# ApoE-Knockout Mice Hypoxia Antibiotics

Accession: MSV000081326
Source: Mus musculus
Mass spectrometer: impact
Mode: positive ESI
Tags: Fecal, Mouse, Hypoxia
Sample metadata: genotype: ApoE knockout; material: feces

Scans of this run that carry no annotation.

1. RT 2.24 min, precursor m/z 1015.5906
462.2669, 100
480.2769, 43
463.2697, 26
498.2873, 24
337.2531, 17
481.2796, 11
464.2727, 10
516.2960, 6
499.2887, 6
338.2549, 6
482.2791, 5
208.0644, 3

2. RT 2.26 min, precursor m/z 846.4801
462.2664, 100
480.2754, 28
463.2702, 28
337.2531, 26
498.2888, 12
267.1757, 6
464.2708, 6
331.1888, 6
338.2566, 6
126.0230, 6
481.2819, 5
319.2423, 5
516.3013, 4
499.2902, 4
354.1676, 3
209.1283, 3
225.1695, 3

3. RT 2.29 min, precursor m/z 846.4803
462.2669, 100
463.2661, 44
337.2529, 34
478.2622, 24
480.2780, 23
267.1692, 21
331.1859, 18
266.1187, 16
464.2875, 16
333.0908, 14
208.0658, 14
378.1955, 13
174.0925, 12
333.2056, 12
319.2298, 12
360.1900, 12
452.2209, 12
159.1205, 11
451.1108, 11
136.0741, 11
204.0754, 10
241.1933, 10
271.1641, 10
350.1230, 10
497.2656, 10
209.1289, 10
251.1860, 10
336.1936, 10
432.2471, 10
314.1827, 10
481.2921, 10
227.1808, 9
299.2022, 9
317.2237, 9
239.1739, 9
271.2123, 9

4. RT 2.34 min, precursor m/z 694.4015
215.1393, 100
302.1700, 28
185.0923, 18
216.1432, 15
389.2181, 15
276.1358, 14
120.0807, 14
157.0972, 13
233.1650, 13
316.1648, 11
226.1210, 11
248.1418, 10
371.2105, 9
231.1118, 8
390.2200, 8
599.3607, 8
169.0992, 7
372.1970, 7
429.2459, 7
339.1973, 7
187.1106, 7
219.1159, 7
303.1721, 6
585.3164, 6
486.2690, 6
209.1524, 6
130.0524, 6
232.1110, 6
249.1369, 6
155.0811, 5
261.1581, 5
345.1956, 5
401.2484, 5
494.2936, 5
161.0927, 5
277.1447, 5

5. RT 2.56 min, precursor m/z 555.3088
555.3058, 100
130.0496, 39
189.1629, 35
131.0860, 35
147.1186, 35
333.2049, 29
126.0242, 27
184.0764, 26
255.2095, 26
203.1821, 26
119.0834, 25
144.1027, 24
187.1514, 24
227.1415, 23
167.1057, 22
291.1592, 22
334.2125, 21
122.0261, 20
130.0860, 20
157.1055, 20
267.1705, 20
85.0251, 19
553.2938, 19
365.2761, 19
313.2194, 19
518.2904, 19
145.1044, 18
271.2104, 18
159.1176, 17
209.1339, 17
151.0397, 16
229.1563, 16
183.1168, 16
502.3000, 15
236.0565, 15
504.3111, 15

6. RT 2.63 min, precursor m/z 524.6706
160.0438, 100
106.0654, 43
333.0905, 40
114.0369, 37
201.0689, 37
191.0824, 22
173.0712, 22
259.0718, 21
213.0660, 16
241.0620, 16
334.0930, 15
279.1159, 14
162.0397, 13
411.2904, 13
217.0661, 12
161.0450, 12
413.3020, 11
287.0847, 10
208.1108, 10
163.0855, 9
251.1163, 9
200.0359, 9
184.0741, 8
174.0550, 8
336.1345, 8
175.0781, 8
109.0987, 8
203.0824, 8
438.1706, 8
395.2971, 7
197.1333, 6
393.2725, 6
145.0682, 6
163.1530, 6
142.0329, 6
412.2893, 6

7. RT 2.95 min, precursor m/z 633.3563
633.3540, 100
130.0503, 39
145.0883, 25
144.1013, 22
137.0580, 22
199.1483, 21
275.2064, 20
187.1124, 19
109.1036, 18
119.0830, 18
149.1304, 17
117.0687, 16
171.1199, 16
136.0426, 16
163.1503, 16
131.0837, 16
235.1076, 15
121.1001, 15
165.0710, 15
217.1180, 15
131.0594, 14
187.1454, 14
213.1220, 14
389.2350, 14
91.0487, 14
251.1221, 14
125.0956, 13
160.0417, 13
207.0727, 13
268.2627, 13
331.1886, 13
92.0585, 13
183.1199, 13
183.0652, 13
145.0575, 12
157.0477, 12

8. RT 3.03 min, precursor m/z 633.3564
633.3549, 100
144.1021, 21
274.1131, 20
455.3121, 19
119.0854, 17
148.0967, 16
117.0695, 16
130.0838, 14
456.3163, 13
183.1183, 13
85.0282, 13
243.1407, 12
145.1016, 12
107.0836, 12
318.3040, 11
121.1007, 11
411.2516, 10
141.0703, 10
185.1333, 10
171.1149, 10
157.0467, 9
157.1012, 9
161.1307, 9
173.1331, 9
131.0863, 9
122.0291, 8
472.3465, 8
505.3292, 8
147.1186, 8
504.3181, 8
105.0712, 7
187.1124, 7
211.1492, 7
93.0694, 7
135.1158, 7
143.0862, 7

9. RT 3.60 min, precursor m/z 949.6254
518.3217, 100
496.3384, 73
184.0752, 66
459.2471, 36
497.3415, 35
104.1060, 31
519.3234, 28
520.3317, 15
460.2537, 9
519.2806, 8
478.3283, 7
155.1099, 7
947.7251, 7
498.3421, 7
189.1309, 6
104.0412, 6
207.0928, 6
258.1132, 6
860.3281, 6
313.2709, 5
499.2849, 5
461.2050, 5
534.3004, 5
653.2141, 5
105.1100, 5
496.2746, 5
86.0967, 4
146.9850, 4
480.2977, 4
459.1912, 4
462.2426, 4

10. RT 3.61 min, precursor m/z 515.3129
459.2479, 100
104.1068, 43
313.2735, 29
146.9824, 26
460.2520, 10
478.3270, 9
216.9795, 5
184.0742, 5
314.2759, 4
86.0961, 4
240.0997, 3

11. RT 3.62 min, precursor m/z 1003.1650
496.3397, 100
518.3212, 71
184.0741, 39
104.1067, 36
497.3420, 28
519.3249, 26
459.2486, 23
991.6686, 13
992.6731, 9
498.3463, 6
478.3298, 6
460.2516, 6
520.3275, 5
185.0788, 3

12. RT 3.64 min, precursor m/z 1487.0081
496.3403, 100
991.6708, 41
497.3433, 27
992.6753, 21
104.1069, 10
184.0735, 9
993.6776, 8
478.3283, 3
498.3446, 3

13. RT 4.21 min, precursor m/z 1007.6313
184.0739, 100
524.3698, 29
341.3053, 18
525.3737, 16
482.3229, 11
526.2877, 11
185.0773, 7
546.3555, 6
464.3146, 5
421.2721, 4
342.3088, 4
465.2368, 3

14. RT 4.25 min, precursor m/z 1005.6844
184.0739, 100
524.3702, 93
526.2847, 37
525.3720, 13
482.3275, 12
104.1058, 11
483.3282, 8
341.3054, 7
527.2849, 7
504.2988, 7
546.3548, 7
522.3411, 6
487.2805, 6
527.2931, 6
185.0776, 5
464.3185, 5
96.0904, 5
524.2755, 5
518.3350, 5
86.0985, 5
465.2375, 5
506.3660, 5
526.3907, 4
149.1028, 4
434.6922, 4
642.3412, 4
877.6448, 4
155.0156, 4
293.8303, 4
142.0276, 4
267.8670, 4
282.2929, 4
898.4774, 4
189.1665, 4
341.2111, 4
361.2235, 4

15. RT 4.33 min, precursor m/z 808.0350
546.3522, 100
487.2780, 75
104.1071, 58
547.3553, 22
488.2807, 20
184.0765, 16
489.2801, 8
146.9835, 7
806.0256, 7
548.3561, 7
805.0294, 7
105.1100, 7
543.8477, 6
543.3392, 5
185.0744, 5
514.3083, 4
487.1982, 4
525.3707, 4
538.3929, 4
513.8103, 4
524.3679, 4
342.3060, 4
547.2480, 3
86.0950, 3
486.1872, 3
546.1073, 3
199.0989, 3
507.3680, 3

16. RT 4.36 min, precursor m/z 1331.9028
546.3521, 100
104.1063, 40
1069.7142, 33
547.3537, 32
487.2789, 28
1070.7188, 18
488.2831, 7
538.3895, 7
548.3589, 6
1071.7266, 6
524.3706, 6
1067.2180, 5
184.0726, 4
105.1095, 3

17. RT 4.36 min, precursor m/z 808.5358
487.2788, 100
546.3521, 97
104.1064, 66
547.3553, 32
488.2829, 29
184.0741, 14
543.8407, 9
341.3046, 9
543.3409, 8
489.2731, 8
548.3586, 7
146.9854, 7
86.0978, 6
805.0263, 6
806.0117, 6
506.3566, 5
524.3700, 5
547.2806, 5
805.5222, 5
240.1024, 4
487.1835, 4
806.5208, 4
513.8159, 4
106.1049, 4
176.9958, 3
299.1899, 3
504.7953, 3
726.8171, 3
646.3146, 3

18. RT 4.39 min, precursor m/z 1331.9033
546.3518, 100
104.1073, 53
547.3564, 32
487.2767, 30
524.3726, 22
488.2750, 16
184.0736, 16
538.3874, 14
548.3644, 13
204.0843, 12
1070.7269, 12
367.1558, 11
806.5344, 10
1069.7292, 9
525.3690, 9
1071.7129, 8
145.0649, 8
627.4692, 8
548.2218, 8
186.0484, 7
185.0778, 7
368.1562, 7
832.5487, 7
100.1140, 7
510.2908, 7
543.8570, 7
934.5721, 7
1068.1978, 7
1270.7843, 7
186.0820, 7
723.4976, 6
1137.7178, 6
1252.8524, 6
1328.3766, 6
539.3887, 6
1072.6991, 6

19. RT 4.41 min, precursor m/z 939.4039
165.0912, 100
166.0929, 24
144.1015, 24
126.0905, 16
100.1122, 15
100.0752, 14
83.0505, 8
205.1248, 8
118.0830, 7
185.1356, 7
184.0776, 7
546.3502, 6
299.1726, 6
167.0972, 6
487.2804, 6
425.3020, 5
360.1005, 5
829.0934, 5
743.2123, 5
101.1147, 5
119.0931, 5
429.3699, 5
653.1772, 5
281.1526, 4
117.1087, 4
145.0499, 4
306.1615, 4
95.0897, 4
329.0746, 4
671.2455, 4
137.0967, 4
371.1617, 4
121.0636, 4
177.0927, 4
238.0515, 4
275.0919, 4

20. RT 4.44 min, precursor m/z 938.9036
165.0914, 100
144.1019, 21
118.0853, 20
100.0745, 19
166.0940, 16
100.1122, 12
329.0679, 10
82.0668, 8
546.3460, 7
205.1259, 6
487.2784, 6
126.0899, 6
127.0743, 6
104.1052, 5
429.3795, 5
513.3047, 5
251.1433, 5
300.1862, 5
477.2368, 5
101.0707, 5
337.2412, 5
233.1539, 4
139.1236, 4
331.0909, 4
364.1819, 4
497.2867, 4
511.2586, 4
512.2882, 4
101.1147, 4
286.1127, 4
546.8474, 4
551.1446, 4
423.2516, 4
301.2083, 4
303.2300, 4
657.3419, 4

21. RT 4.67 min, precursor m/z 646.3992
469.3643, 100
470.3652, 24
199.0202, 15
471.3682, 6
646.3994, 5
315.1937, 5
184.0722, 4
181.0104, 4
211.1309, 3
205.0888, 3

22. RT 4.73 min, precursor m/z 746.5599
184.0749, 100
185.0799, 17
437.2054, 10
393.1818, 7
144.1477, 7
605.5485, 6
153.1297, 6
128.0573, 6
253.0847, 6
689.3148, 6
133.0858, 5
307.1158, 5
371.2922, 5
175.1344, 5
313.2744, 5
315.2035, 5
641.1711, 5
163.0156, 5
186.0734, 5
238.0822, 5
314.9508, 5
405.1765, 5
489.3631, 5
547.2393, 5
177.1152, 4

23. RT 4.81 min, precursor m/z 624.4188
622.0284, 100
165.0916, 30
540.0059, 18
477.9873, 7
393.9723, 6
475.9964, 5
166.0947, 4
558.0151, 4
455.9868, 4
413.9771, 3

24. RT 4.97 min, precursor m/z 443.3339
443.3340, 100
165.0922, 8
173.1294, 5
137.1366, 5
168.0654, 4
211.0780, 4
261.1295, 4
333.1631, 4
165.0698, 4
184.0703, 4
441.3037, 4
281.1125, 3
317.2003, 3
108.0916, 3
163.0207, 3
176.9894, 3

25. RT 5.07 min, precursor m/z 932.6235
480.2780, 100
126.0232, 37
462.2665, 37
337.2525, 26
355.2618, 22
399.3269, 21
128.0189, 16
463.2628, 16
896.6029, 14
482.2684, 12
498.2877, 12
211.1387, 11
289.1455, 11
319.2417, 11
108.0111, 10
108.0502, 10
332.2042, 10
464.2524, 10
897.5977, 10
209.0490, 10
286.9961, 10
315.1205, 10
649.9539, 10
463.2186, 10
481.2777, 10
586.1522, 10
878.6034, 9
264.2746, 9
879.5940, 9
929.4109, 9
347.1945, 9
366.8201, 9
461.7557, 9
123.0768, 9
207.1043, 9
309.2441, 9

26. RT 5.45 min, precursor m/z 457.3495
457.3492, 100
106.0639, 11
139.1119, 6
156.0986, 6
377.0045, 6
109.0981, 5
174.1424, 5
184.0689, 5
179.0698, 5
163.0741, 5
205.0889, 5
289.1761, 5
149.9113, 5
166.0938, 5
188.0781, 5
189.0899, 5
205.1232, 5
440.2028, 5
189.1689, 4

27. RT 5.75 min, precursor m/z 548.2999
119.0851, 100
133.0641, 38
263.1283, 37
120.0893, 15
135.0820, 14
95.0898, 10
85.0265, 9
131.0904, 9
200.1091, 9
546.4948, 9
209.0666, 8
109.0691, 8
115.0513, 8
134.0640, 8
170.1087, 8
171.1258, 8
233.2282, 8
111.0425, 8
140.0720, 8
206.9012, 8
238.1624, 8
328.1773, 8
91.0498, 7
487.2955, 7
265.2730, 6
216.9242, 6
184.0708, 6

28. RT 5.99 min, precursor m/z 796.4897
184.0739, 100
324.1387, 92
325.1413, 30
307.1152, 29
165.0930, 26
175.0878, 22
368.1281, 18
216.0809, 17
465.2461, 16
308.0879, 16
106.0663, 15
193.0788, 14
261.1053, 13
146.9813, 13
308.1160, 13
326.1341, 11
351.1061, 10
229.1406, 10
517.2833, 10
191.0835, 9
140.0649, 9
126.0216, 9
146.0597, 9
297.7728, 9
719.5135, 9
86.0945, 9
445.2269, 9
537.4864, 9
668.4890, 9
625.5179, 8
151.0852, 8
202.0575, 8
264.2717, 8
302.3156, 8
543.4399, 8
174.0641, 8

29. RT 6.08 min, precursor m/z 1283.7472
1283.7478, 100
366.1389, 31
204.0875, 15
367.1426, 13
186.0768, 11
698.6161, 7
205.0893, 5
187.0827, 5
572.5241, 5
146.0669, 5
96.0456, 4
98.0486, 4
207.0787, 4
222.1010, 4
138.0548, 3
169.0610, 3
184.0796, 3
1254.2213, 3
144.0681, 3
388.1250, 3
574.5123, 3
783.5919, 3
918.6176, 2
368.1456, 2
1281.7416, 2

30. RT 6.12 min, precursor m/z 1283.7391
1283.7511, 100
366.1393, 49
204.0865, 22
782.5646, 12
388.1207, 12
573.5084, 10
127.0408, 9
814.5374, 9
367.1343, 9
98.0624, 8
365.8715, 8
86.0875, 7
376.2242, 7
377.2524, 7
135.1131, 7
829.5447, 6
756.5433, 6
205.0905, 5
621.3257, 5

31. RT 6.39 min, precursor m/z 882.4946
305.9813, 100
306.9850, 27
146.9833, 16
882.4966, 15
284.0018, 13
151.1527, 11
104.1092, 11
209.1213, 9
366.2565, 9
283.0155, 9
267.0143, 9
157.1406, 9
755.4628, 8
135.1178, 8
153.1250, 8
246.9086, 8
578.5170, 8
281.9818, 8
283.2204, 8
541.5014, 8
627.2409, 8
184.0747, 7
187.8954, 7
289.9965, 7
305.7707, 7
509.1273, 7
629.4272, 7
255.2166, 6
303.9921, 6
600.2391, 5
737.4697, 5

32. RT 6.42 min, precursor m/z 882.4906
305.9792, 100
306.9854, 26
882.4962, 25
289.9879, 12
580.5258, 9
206.0571, 8
303.9881, 7
578.5131, 7
743.4529, 7
207.1104, 7
253.9411, 7
293.1793, 7
190.0910, 7
255.1611, 7
184.0741, 7
239.2362, 7
300.3074, 7
564.2421, 7
604.5403, 7
204.8909, 7
307.9959, 6
793.3599, 6
305.9014, 6
796.5397, 6
283.0184, 5
306.9512, 4

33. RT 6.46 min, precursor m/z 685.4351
685.4342, 100
184.0729, 30
496.2697, 18
282.2815, 17
153.0904, 11
300.2946, 11
133.0883, 9
174.0978, 9
105.0696, 9
302.2982, 9
544.5684, 9
217.1565, 9
553.3401, 9
215.1510, 8
316.2566, 8
145.0790, 8
164.9206, 8
291.2320, 8
440.2018, 7
497.2700, 7
217.0419, 6
331.2257, 5

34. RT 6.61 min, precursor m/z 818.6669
184.0732, 100
638.6105, 52
282.2786, 45
300.2882, 34
639.6108, 21
657.6308, 14
185.0751, 13
184.0312, 13
656.6149, 12
264.2685, 11
340.2855, 11
634.4694, 10
620.6025, 9
101.0989, 9
124.9999, 9
152.9501, 9
283.2851, 9
128.0665, 9
314.2449, 9
638.5452, 9
140.0037, 9
233.1644, 9
150.0993, 9
252.2505, 9
455.0754, 9
404.3203, 8
637.4814, 8
796.5188, 8
816.5280, 8
146.9859, 8
235.1114, 8
428.3022, 8
127.1105, 8
199.1469, 8
303.2791, 8
317.2314, 8

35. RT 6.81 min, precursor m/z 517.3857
517.3843, 100
205.1917, 7
185.1322, 6
103.0383, 6
269.1530, 5
217.1858, 5
283.1800, 5
105.0700, 4
515.4003, 4
499.3812, 4

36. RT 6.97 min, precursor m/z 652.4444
218.1547, 100
435.3008, 92
436.3037, 39
219.1576, 23
178.1237, 7
379.2430, 5
220.1627, 4
437.3146, 3
438.3062, 3

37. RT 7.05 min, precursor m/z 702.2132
355.0697, 100
299.0627, 58
359.0286, 52
223.0641, 50
356.0716, 44
429.0883, 34
225.0443, 30
285.0109, 26
167.0560, 22
281.0526, 20
360.0286, 20
371.1012, 20
357.0695, 19
341.0174, 18
303.0193, 15
300.0614, 14
297.0808, 13
373.0819, 12
184.0736, 11
430.0904, 11
301.0580, 11
286.0103, 11
267.0009, 9
445.1180, 7
207.0342, 7
268.9815, 7
374.0812, 7
226.0477, 7
224.0635, 6
287.0099, 5
227.0247, 5
431.0886, 5
375.0753, 5
283.0332, 5
372.1022, 5
342.0182, 5

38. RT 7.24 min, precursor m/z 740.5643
740.5655, 100
164.9203, 25
705.8250, 9
431.2084, 9
184.0699, 8
314.3084, 8
280.3083, 7
737.4756, 6
679.4549, 5

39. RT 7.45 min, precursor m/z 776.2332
355.0709, 100
223.0652, 68
359.0309, 66
299.0606, 63
356.0704, 51
167.0556, 42
371.0999, 32
285.0098, 30
357.0648, 30
341.0187, 26
373.0818, 25
429.0908, 25
225.0452, 22
300.0635, 19
281.0537, 16
360.0299, 14
224.0654, 14
372.1006, 13
303.0186, 13
297.0800, 12
445.1172, 11
415.0332, 11
430.0899, 11
361.0304, 11
239.0956, 10
267.0003, 10
226.0477, 9
286.0103, 9
374.0804, 9
184.0699, 8
447.1178, 7
168.0499, 7
283.0410, 7
268.9528, 7
503.1160, 7
287.0064, 6

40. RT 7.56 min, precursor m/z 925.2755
355.0691, 100
371.1013, 34
429.0865, 33
359.0294, 30
356.0736, 28
299.0626, 27
357.0661, 25
285.0129, 22
167.0531, 18
300.0642, 17
361.0263, 17
373.0795, 16
223.0634, 14
431.0882, 14
281.0523, 13
372.1057, 13
360.0321, 13
297.0818, 13
301.0613, 12
374.0860, 12
282.0545, 11
430.0767, 11
749.0894, 10
445.1191, 10
447.1186, 10
267.0006, 9
298.0786, 9
868.6898, 9
224.0629, 8
357.0247, 8
415.0329, 8
225.0474, 7
363.0245, 7
375.0768, 7
104.1044, 7
207.0074, 7
